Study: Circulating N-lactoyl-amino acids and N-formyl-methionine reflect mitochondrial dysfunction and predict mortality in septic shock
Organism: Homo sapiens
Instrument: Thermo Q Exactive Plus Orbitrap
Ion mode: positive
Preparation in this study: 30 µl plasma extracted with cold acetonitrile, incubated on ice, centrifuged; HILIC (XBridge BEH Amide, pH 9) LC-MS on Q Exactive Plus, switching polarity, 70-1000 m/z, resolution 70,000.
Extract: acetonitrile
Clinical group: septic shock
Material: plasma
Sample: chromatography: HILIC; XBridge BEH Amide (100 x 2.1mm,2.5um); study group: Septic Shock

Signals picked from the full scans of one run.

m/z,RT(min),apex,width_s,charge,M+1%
765.334,4.84,6.5e5,6,1,43
180.088,4.84,5.8e5,6,-,-
721.144,4.84,3.8e5,5,-,-
213.085,4.84,3.4e5,6,-,-
144.077,4.84,2.6e5,5,-,-
282.052,4.84,2.0e5,5,-,-
304.161,4.84,1.5e5,6,-,-
263.160,4.84,1.4e5,6,-,-
144.009,4.84,1.2e5,7,-,-
187.108,4.84,1.0e5,12,-,-
223.966,4.84,9.8e4,5,-,-
295.152,4.84,9.3e4,7,-,-
220.075,4.84,8.3e4,6,-,-
292.150,4.84,7.4e4,6,-,-
103.087,4.86,1.5e6,8,-,-
141.066,4.86,1.1e6,6,-,-
119.016,4.86,1.0e6,8,-,-
260.070,4.86,9.4e5,6,-,-
129.066,4.86,8.1e5,6,-,-
475.192,4.86,7.6e5,4,-,-
169.058,4.86,6.2e5,7,-,-
188.103,4.86,4.8e5,6,-,-
262.086,4.86,3.9e5,9,-,-
201.984,4.86,3.7e5,8,-,-
699.162,4.86,3.5e5,5,-,-
110.060,4.86,3.4e5,7,-,-
191.103,4.86,3.4e5,8,-,-
286.085,4.86,3.1e5,5,-,-
387.150,4.86,2.6e5,6,-,-
374.254,4.86,2.2e5,6,-,-
677.180,4.86,2.1e5,5,-,-
277.090,4.86,1.7e5,6,-,-
252.098,4.86,1.6e5,6,-,-
307.111,4.86,1.3e5,9,-,-
332.189,4.86,1.1e5,6,-,-
519.062,4.86,1.1e5,5,-,-
337.176,4.86,1.0e5,21,-,-
443.166,4.86,8.0e4,5,-,-
167.037,4.86,7.8e4,7,-,-
155.082,4.88,1.1e6,6,-,-
160.097,4.88,9.0e5,6,1,9
319.107,4.88,8.4e5,14,1,14
119.084,4.88,8.0e5,7,-,-
130.086,4.88,7.9e5,7,-,-
147.076,4.88,7.4e5,6,-,-
190.107,4.88,7.3e5,6,-,-
485.163,4.88,6.9e5,5,1,22
497.081,4.88,5.5e5,5,-,-
222.080,4.88,4.3e5,5,-,-
309.138,4.88,3.9e5,7,-,-
217.118,4.88,3.8e5,6,-,-
72.083,4.88,3.2e5,5,-,-
453.117,4.88,3.0e5,5,-,-
162.050,4.88,2.8e5,9,-,-
119.092,4.88,2.8e5,6,-,-
74.024,4.88,2.8e5,6,-,-
72.079,4.88,2.7e5,5,-,-
172.097,4.88,2.6e5,6,-,-
118.131,4.88,2.5e5,6,-,-
159.113,4.88,2.5e5,9,-,-
373.161,4.88,2.3e5,7,-,-
268.075,4.88,2.1e5,6,-,-
222.097,4.88,2.1e5,5,-,-
118.068,4.88,2.0e5,6,-,-
136.043,4.88,2.0e5,8,-,-
118.104,4.88,1.9e5,11,-,-
319.063,4.88,1.9e5,5,-,-
622.096,4.88,1.7e5,5,-,-
73.078,4.88,1.6e5,6,-,-
307.096,4.88,1.6e5,5,-,-
134.118,4.88,1.4e5,14,-,-
117.389,4.88,9.5e4,6,-,-
98.071,4.88,9.5e4,9,-,-
96.081,4.88,9.4e4,5,-,-
120.102,4.90,1.4e6,6,-,-
121.040,4.90,1.3e6,6,-,-
104.082,4.90,1.2e6,6,-,-
130.050,4.90,9.7e5,6,-,-
243.101,4.90,9.2e5,6,-,-
523.167,4.90,8.5e5,5,-,-
315.105,4.90,8.3e5,5,-,-
208.064,4.90,6.2e5,5,-,-
303.112,4.90,5.4e5,6,-,-
118.093,4.90,4.7e5,6,-,-
102.091,4.90,4.5e5,17,-,-
245.075,4.90,1.7e5,7,-,-
260.161,4.90,1.7e5,8,-,-
98.035,4.90,1.7e5,11,-,-
310.150,4.90,1.6e5,6,-,-
115.061,4.90,1.6e5,8,-,-
188.074,4.90,1.5e5,7,-,-
99.067,4.90,1.5e5,6,-,-
174.033,4.90,1.4e5,11,-,-
315.127,4.90,1.3e5,5,-,-
110.071,4.90,1.2e5,6,-,-
143.049,4.90,1.1e5,5,-,-
192.102,4.90,1.1e5,5,-,-
115.070,4.90,7.3e4,11,-,-
506.202,4.92,1.4e6,5,1,30
158.081,4.92,1.2e6,6,-,-
218.054,4.92,1.1e6,5,-,-
188.128,4.92,1.1e6,7,-,-
169.986,4.92,1.0e6,13,-,-
218.059,4.92,6.2e5,7,-,-
398.033,4.92,5.2e5,5,-,-
128.107,4.92,2.8e5,9,-,-
420.015,4.92,2.7e5,5,-,-
215.096,4.92,2.5e5,6,-,-
201.033,4.92,2.5e5,7,-,-
176.092,4.92,2.3e5,6,-,-
234.027,4.92,2.1e5,6,-,-
108.011,4.92,2.1e5,5,-,-
273.019,4.92,2.0e5,5,-,-
230.046,4.92,2.0e5,5,-,-
251.037,4.92,1.9e5,5,-,-
85.028,4.92,1.9e5,5,-,-
167.049,4.92,1.7e5,7,-,-
475.064,4.92,1.3e5,5,-,-
295.000,4.92,1.1e5,5,-,-
150.000,4.92,9.5e4,7,-,-
187.071,4.92,7.6e4,5,-,-
316.137,4.94,1.2e6,11,1,12
294.155,4.94,7.5e5,8,-,-
260.083,4.94,4.2e5,8,-,-
322.157,4.94,4.1e5,11,-,-
300.175,4.94,2.9e5,7,-,-
143.118,4.94,2.7e5,8,-,-
126.091,4.94,2.6e5,12,-,-
381.106,4.94,2.6e5,5,-,-
166.072,4.94,2.2e5,6,-,-
167.082,4.94,2.2e5,4,-,-
473.170,4.94,2.1e5,6,-,-
316.982,4.94,1.8e5,5,-,-
185.960,4.94,1.6e5,9,-,-
332.111,4.94,1.5e5,5,-,-
372.238,4.94,1.4e5,6,-,-
174.014,4.94,9.4e4,8,-,-
200.997,4.94,8.8e4,44,-,-
548.234,4.96,1.1e6,6,1,26
553.189,4.96,4.0e5,4,-,-
95.024,4.96,3.2e5,6,-,-
244.111,4.96,2.5e5,6,-,-
350.049,4.96,1.5e5,11,-,-
231.084,4.96,1.1e5,5,-,-
76.076,4.96,1.0e5,6,-,-
214.090,4.96,8.3e4,16,-,-
206.136,4.97,4.4e5,6,-,-
104.992,4.97,3.1e5,9,-,-
208.140,4.97,2.6e5,6,-,-
113.035,4.97,2.6e5,6,-,-
100.112,4.97,2.4e5,7,-,-
265.151,4.97,2.1e5,4,-,-
95.060,4.97,1.4e5,4,-,-
84.081,4.99,1.2e6,4,-,-
205.121,4.99,9.1e5,6,-,-
201.074,4.99,7.7e5,5,-,-
196.023,4.99,5.5e5,11,-,-
223.019,4.99,3.5e5,5,-,-
167.032,4.99,3.0e5,6,-,-
216.044,4.99,2.3e5,5,-,-
262.069,4.99,2.1e5,5,-,-
202.542,4.99,1.7e5,7,-,-
251.137,5.01,1.4e6,6,-,-
160.035,5.01,1.2e6,5,-,-
230.152,5.01,9.9e5,5,-,-
252.115,5.01,7.5e5,5,-,-
249.037,5.01,5.7e5,7,-,-
146.081,5.01,5.5e5,7,-,-
196.094,5.01,4.5e5,5,-,-
268.090,5.01,2.5e5,6,-,-
289.071,5.01,1.3e5,7,-,-
136.048,5.01,1.2e5,6,-,-
228.010,5.01,1.2e5,7,-,-
529.294,5.01,8.9e4,7,-,-
140.068,5.03,1.2e6,5,-,-
277.090,5.03,7.0e5,6,-,-
180.074,5.03,6.9e5,5,-,-
197.090,5.03,6.7e5,3,-,-
281.068,5.03,4.7e5,7,-,-
283.115,5.03,4.3e5,6,-,-
433.237,5.03,3.9e5,6,-,-
359.124,5.03,3.8e5,7,-,-
372.066,5.03,3.6e5,6,-,-
204.030,5.03,3.6e5,3,-,-
542.200,5.03,3.2e5,6,-,-
195.074,5.03,3.0e5,5,-,-
430.162,5.03,2.4e5,12,-,-
269.136,5.03,2.4e5,6,-,-
307.007,5.03,2.2e5,6,-,-
503.114,5.03,1.7e5,5,-,-
501.199,5.03,1.6e5,8,-,-
316.100,5.03,1.5e5,5,-,-
359.135,5.03,1.4e5,8,-,-
188.176,5.03,1.2e5,12,-,-
157.108,5.03,1.0e5,7,-,-
119.085,5.03,8.5e4,22,-,-
227.064,5.05,1.3e6,5,-,-
443.166,5.05,1.2e6,6,1,18
231.134,5.05,8.7e5,6,-,-
214.082,5.05,6.1e5,5,-,-
307.065,5.05,6.0e5,5,-,-
224.113,5.05,5.9e5,17,-,-
267.120,5.05,5.6e5,6,-,-
189.087,5.05,3.8e5,6,-,-
395.156,5.05,2.9e5,9,-,-
396.126,5.05,2.5e5,16,-,-
465.129,5.05,2.2e5,5,-,-
389.136,5.07,1.5e6,15,-,-
391.102,5.07,1.1e6,16,1,15
174.033,5.07,8.4e5,6,-,-
481.132,5.07,7.5e5,20,1,23
116.756,5.07,6.6e5,6,-,-
115.392,5.07,6.6e5,6,-,-
157.097,5.07,5.4e5,8,-,-
350.066,5.07,4.9e5,8,-,-
304.991,5.07,4.5e5,6,-,-
506.202,5.07,4.1e5,6,-,-
418.132,5.07,3.2e5,6,-,-
230.114,5.07,3.0e5,14,-,-
98.060,5.07,2.9e5,12,-,-
75.055,5.07,2.9e5,29,-,-
176.128,5.07,2.8e5,6,-,-
311.147,5.07,2.6e5,6,-,-
230.133,5.07,1.7e5,10,-,-
71.073,5.07,1.4e5,5,-,-
388.133,5.07,1.3e5,7,-,-
131.082,5.07,1.3e5,12,-,-
286.101,5.07,1.2e5,5,-,-
221.042,5.07,1.2e5,6,-,-
201.485,5.07,1.1e5,6,-,-
172.083,5.07,1.1e5,13,-,-
204.640,5.07,9.7e4,12,-,-
275.074,5.07,9.1e4,8,-,-
165.055,5.09,1.4e6,13,1,8
174.087,5.09,1.2e6,17,1,9
116.112,5.09,1.1e6,8,-,-
158.067,5.09,1.1e6,8,-,-
333.108,5.09,8.8e5,3,-,-
288.084,5.09,8.8e5,6,-,-
196.072,5.09,7.6e5,6,-,-
116.078,5.09,7.2e5,8,-,-
187.072,5.09,7.0e5,5,-,-
177.087,5.09,5.8e5,6,-,-
123.044,5.09,5.4e5,13,-,-
116.083,5.09,5.4e5,7,-,-
164.073,5.09,5.1e5,7,-,-
215.060,5.09,4.7e5,8,-,-
266.102,5.09,4.3e5,6,-,-
145.097,5.09,4.2e5,6,-,-
145.109,5.09,3.7e5,10,-,-
648.336,5.09,2.9e5,6,1,42
332.077,5.09,2.7e5,7,-,-
102.055,5.09,2.3e5,21,-,-
269.125,5.09,2.2e5,5,-,-
217.118,5.09,2.1e5,12,-,-
227.084,5.09,2.1e5,15,-,-
210.097,5.09,1.8e5,5,-,-
141.041,5.09,1.5e5,15,-,-
136.076,5.11,1.4e6,13,-,-
567.278,5.11,1.2e6,5,1,33
174.124,5.11,1.1e6,7,-,-
95.024,5.11,3.2e5,8,-,-
390.106,5.11,3.0e5,16,-,-
594.117,5.11,1.9e5,7,-,-
396.150,5.11,1.5e5,8,-,-
196.082,5.11,1.2e5,8,-,-
86.032,5.11,1.1e5,7,-,-
117.068,5.13,1.2e6,6,-,-
188.128,5.13,1.1e6,8,-,-
115.050,5.13,9.1e5,5,-,-
397.122,5.13,7.8e5,16,-,-
509.163,5.13,7.7e5,5,-,-
150.077,5.13,7.3e5,6,-,-
86.060,5.13,7.2e5,6,-,-
225.047,5.13,6.6e5,16,-,-
300.130,5.13,6.0e5,5,-,-
221.063,5.13,5.2e5,16,-,-
118.123,5.13,5.2e5,10,-,-
504.207,5.13,5.2e5,5,-,-
260.070,5.13,4.9e5,6,-,-
161.129,5.13,4.7e5,17,-,-
243.095,5.13,4.7e5,6,-,-
222.043,5.13,4.6e5,9,-,-
126.055,5.13,4.6e5,6,-,-
273.058,5.13,4.4e5,5,-,-
207.098,5.13,4.2e5,7,-,-
203.040,5.13,4.1e5,15,-,-
152.071,5.13,4.0e5,13,-,-
114.055,5.13,3.8e5,17,-,-
271.075,5.13,3.1e5,9,-,-
160.061,5.13,3.0e5,8,-,-
262.085,5.13,2.9e5,6,-,-
113.035,5.13,2.8e5,10,-,-
276.065,5.13,2.7e5,6,-,-
203.068,5.13,2.6e5,12,-,-
304.082,5.13,2.6e5,6,-,-
169.058,5.13,2.4e5,6,-,-
201.087,5.13,2.4e5,6,-,-
80.948,5.13,2.3e5,14,-,-
203.102,5.13,2.3e5,6,-,-
268.103,5.13,2.3e5,3,-,-
341.089,5.13,2.2e5,5,-,-
179.043,5.13,2.1e5,9,-,-
178.071,5.13,1.9e5,10,-,-
241.130,5.13,1.9e5,6,-,-
241.093,5.13,1.8e5,7,-,-
118.065,5.13,1.6e5,15,-,-
144.982,5.13,1.5e5,21,-,-
205.097,5.13,1.4e5,13,-,-
403.142,5.13,1.3e5,14,-,-
82.945,5.13,1.2e5,8,-,-
153.066,5.13,9.3e4,17,-,-
163.079,5.13,8.9e4,7,-,-
275.081,5.15,1.5e6,9,-,-
150.058,5.15,1.4e6,10,-,-
166.086,5.15,1.0e6,16,1,11
185.092,5.15,1.0e6,6,-,-
111.055,5.15,9.8e5,9,-,-
241.070,5.15,8.4e5,12,2,27
119.016,5.15,7.7e5,7,-,-
221.113,5.15,7.2e5,6,-,-
138.055,5.15,7.0e5,6,-,-
90.055,5.15,7.0e5,6,-,-
331.129,5.15,6.5e5,5,-,-
186.076,5.15,6.5e5,6,1,20
120.081,5.15,6.4e5,16,-,-
130.050,5.15,5.9e5,15,-,-
211.077,5.15,5.6e5,15,-,-
573.064,5.15,5.6e5,5,-,-
155.043,5.15,5.5e5,3,-,-
144.066,5.15,5.1e5,13,-,-
133.032,5.15,4.4e5,10,-,-
220.118,5.15,3.9e5,6,-,-
210.073,5.15,3.2e5,5,-,-
84.044,5.15,2.9e5,23,-,-
87.044,5.15,2.7e5,8,-,-
194.048,5.15,2.6e5,8,-,-
289.089,5.15,2.4e5,12,-,-
184.072,5.15,2.3e5,5,-,-
529.141,5.15,2.3e5,13,-,-
168.066,5.15,2.0e5,5,-,-
337.142,5.15,1.9e5,12,-,-
219.098,5.15,1.9e5,7,-,-
241.079,5.15,1.8e5,5,-,-
203.021,5.15,1.6e5,8,-,-
104.053,5.15,1.5e5,14,-,-
261.156,5.15,1.3e5,5,-,-
418.157,5.15,1.2e5,14,-,-
159.077,5.15,1.1e5,6,-,-
207.066,5.15,8.3e4,13,-,-
145.050,5.17,1.5e6,10,1,7
161.092,5.17,1.3e6,6,-,-
127.039,5.17,8.4e5,10,-,-
163.060,5.17,8.2e5,9,-,-
81.045,5.17,6.1e5,6,-,-
390.137,5.17,5.0e5,8,-,-
151.070,5.17,4.9e5,10,-,-
102.045,5.17,3.7e5,8,-,-
109.029,5.17,3.5e5,9,-,-
238.074,5.17,3.3e5,6,-,-
203.114,5.17,2.7e5,9,-,-
371.066,5.17,2.3e5,6,-,-
340.113,5.17,1.6e5,7,-,-
96.044,5.17,1.6e5,9,-,-
216.098,5.17,1.6e5,5,-,-
81.034,5.17,1.2e5,7,-,-
479.202,5.17,1.1e5,7,-,-
162.076,5.19,1.2e6,14,-,-
275.021,5.19,1.1e6,5,-,-
212.064,5.19,1.1e6,5,-,-
97.028,5.19,9.6e5,10,-,-
517.063,5.19,9.3e5,6,-,-
365.105,5.19,9.1e5,6,-,-
336.111,5.19,8.6e5,5,-,-
358.093,5.19,8.4e5,5,-,-
89.042,5.19,8.0e5,9,-,-
421.102,5.19,7.0e5,5,-,-
131.045,5.19,6.9e5,5,-,-
190.082,5.19,6.0e5,5,-,-
214.119,5.19,5.8e5,12,-,-
334.093,5.19,5.6e5,6,-,-
232.039,5.19,5.2e5,5,-,-
371.125,5.19,4.9e5,5,-,-
173.056,5.19,4.1e5,5,-,-
245.139,5.19,3.6e5,3,-,-
549.035,5.19,3.1e5,5,-,-
209.065,5.19,2.8e5,14,-,-
169.080,5.19,2.4e5,7,-,-
172.108,5.19,2.2e5,5,-,-
239.106,5.19,2.2e5,9,-,-
101.071,5.19,2.0e5,9,-,-
366.170,5.19,2.0e5,7,-,-
158.045,5.19,1.9e5,5,-,-
99.044,5.19,1.5e5,10,-,-
438.588,5.19,1.5e5,15,-,-
392.167,5.19,1.3e5,7,-,-
146.980,5.19,8.4e4,8,-,-
254.088,5.21,1.4e6,6,-,-
436.036,5.21,1.2e6,5,-,-
248.090,5.21,9.7e5,6,-,-
